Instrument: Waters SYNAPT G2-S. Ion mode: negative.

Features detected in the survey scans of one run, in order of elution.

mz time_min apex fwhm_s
378.916 8.02 1.3e2 14
420.170 8.04 2.4e2 15
458.089 8.04 2.1e2 10
594.235 8.10 1.7e2 8
297.154 8.12 2.1e2 25
328.903 8.14 1.9e2 13
134.047 8.15 2.3e2 11
294.182 8.15 1.2e2 13
284.268 8.19 1.3e2 14
187.942 8.20 1.6e2 16
196.983 8.27 1.3e2 8
353.200 8.28 2.4e2 25
337.207 8.28 2.0e2 11
192.929 8.32 2.1e2 42
146.939 8.37 1.9e2 9
341.232 8.39 2.9e2 6
420.165 8.39 2.7e2 11
279.162 8.39 1.5e2 19
474.091 8.40 2.6e2 20
177.903 8.42 1.9e2 35
125.099 8.45 1.7e2 13
144.924 8.47 2.8e2 9
174.864 8.48 1.4e2 12
328.902 8.52 2.7e2 14
146.965 8.54 2.9e2 12
114.934 8.54 2.8e2 17
341.176 8.54 1.8e2 14
136.892 8.55 2.5e2 33
627.391 8.55 2.4e2 10
209.081 8.59 2.5e2 15
168.990 8.59 1.4e2 9
396.890 8.60 2.2e2 12
715.444 8.60 2.2e2 12
260.916 8.60 1.5e2 9
296.618 8.63 2.3e2 8
190.928 8.65 1.7e2 12
401.256 8.67 1.8e2 9
339.162 8.68 2.7e2 37
128.929 8.68 2.0e2 42
119.947 8.68 1.9e2 19
233.971 8.70 1.7e2 9
134.047 8.70 1.3e2 14
295.228 8.72 2.7e2 26
195.906 8.72 2.0e2 7
551.246 8.72 1.9e2 13
378.273 8.79 1.6e2 8
316.950 8.82 2.7e2 28
101.942 8.82 1.9e2 10
381.230 8.92 1.8e2 10
146.939 8.94 1.6e2 4
176.859 8.94 1.4e2 8
337.205 8.95 2.0e2 9
481.419 8.95 2.0e2 12
573.176 8.97 1.6e2 11
179.071 9.00 2.2e2 46
192.927 9.02 2.1e2 12
274.885 9.02 1.8e2 14
328.901 9.03 1.4e2 9
321.207 9.05 2.8e2 18
154.948 9.05 2.5e2 8
209.080 9.05 2.5e2 13
250.144 9.05 1.8e2 9
400.907 9.07 2.6e2 5
551.236 9.07 2.2e2 12
146.965 9.12 2.1e2 23
300.263 9.14 2.9e2 14
379.264 9.14 1.8e2 11
432.190 9.18 2.4e2 23
416.316 9.18 1.7e2 10
235.101 9.18 1.6e2 5
160.935 9.20 1.9e2 9
311.169 9.22 2.5e2 19
323.220 9.22 2.4e2 19
552.854 9.22 1.7e2 7
264.935 9.23 2.4e2 15
342.146 9.23 2.0e2 13
325.274 9.25 2.5e2 17
294.182 9.25 1.4e2 15
134.047 9.27 2.4e2 7
337.207 9.27 2.3e2 11
233.971 9.29 2.3e2 9
634.164 9.29 1.7e2 19
311.205 9.30 1.4e2 10
306.919 9.32 2.6e2 33
272.819 9.34 2.2e2 15
121.031 9.34 1.9e2 7
332.844 9.34 1.6e2 8
196.903 9.34 1.4e2 9
154.948 9.37 2.6e2 10
290.860 9.37 2.2e2 18
426.833 9.38 1.7e2 8
433.182 9.40 2.1e2 10
373.163 9.40 1.8e2 13
390.879 9.40 1.6e2 7
186.114 9.42 2.8e2 10
357.160 9.42 2.2e2 12
381.171 9.43 2.8e2 14
281.249 9.43 2.3e2 9
285.243 9.43 1.9e2 6
250.143 9.45 2.4e2 24
